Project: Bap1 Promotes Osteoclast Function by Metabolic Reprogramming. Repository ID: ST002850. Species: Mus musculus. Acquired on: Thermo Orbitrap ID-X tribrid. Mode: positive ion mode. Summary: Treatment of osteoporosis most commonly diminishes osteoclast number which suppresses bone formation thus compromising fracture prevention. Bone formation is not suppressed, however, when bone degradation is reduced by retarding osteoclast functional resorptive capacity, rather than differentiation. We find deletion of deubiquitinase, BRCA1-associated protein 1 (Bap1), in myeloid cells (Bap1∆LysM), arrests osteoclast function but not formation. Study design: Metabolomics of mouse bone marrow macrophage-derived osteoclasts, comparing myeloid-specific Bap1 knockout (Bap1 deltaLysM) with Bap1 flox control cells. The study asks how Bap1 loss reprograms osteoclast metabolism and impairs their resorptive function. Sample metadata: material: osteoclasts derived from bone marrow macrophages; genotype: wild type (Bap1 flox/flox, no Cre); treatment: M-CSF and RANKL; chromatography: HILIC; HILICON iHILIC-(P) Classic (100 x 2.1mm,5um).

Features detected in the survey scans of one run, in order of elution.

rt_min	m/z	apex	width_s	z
4.64	490.251	5.1e4	8	-
4.64	416.263	4.9e4	10	-
4.64	346.172	4.9e4	12	-
4.64	201.087	4.8e4	8	-
4.64	474.329	4.4e4	15	-
4.64	429.198	3.8e4	8	-
4.64	531.277	3.3e4	7	-
4.64	462.219	3.1e4	10	-
4.64	459.220	3.0e4	22	-
4.64	449.225	2.7e4	10	-
4.64	506.246	2.7e4	14	-
4.64	630.382	2.6e4	10	-
4.64	616.366	2.6e4	14	-
4.64	84.044	2.2e4	24	-
4.67	243.109	2.2e5	7	-
4.67	163.071	2.0e5	7	-
4.67	460.288	1.6e5	8	-
4.67	707.388	1.5e5	8	2
4.67	778.871	1.4e5	8	2
4.67	451.266	1.2e5	12	1
4.67	540.230	1.2e5	5	-
4.67	305.146	1.0e5	10	-
4.67	402.271	1.0e5	12	-
4.67	350.138	9.9e4	7	-
4.67	301.151	8.0e4	8	-
4.67	316.198	7.1e4	15	-
4.67	555.362	6.6e4	20	-
4.67	504.212	6.4e4	7	-
4.67	244.129	6.1e4	5	-
4.67	418.193	6.1e4	8	-
4.67	173.092	5.8e4	8	-
4.67	529.309	5.6e4	8	-
4.67	204.087	4.9e4	19	-
4.67	417.209	4.2e4	12	-
4.67	433.204	4.2e4	7	-
4.67	361.172	4.1e4	8	-
4.67	602.351	3.7e4	12	-
4.67	638.351	3.3e4	7	-
4.67	715.435	3.1e4	7	-
4.67	559.345	2.5e4	20	-
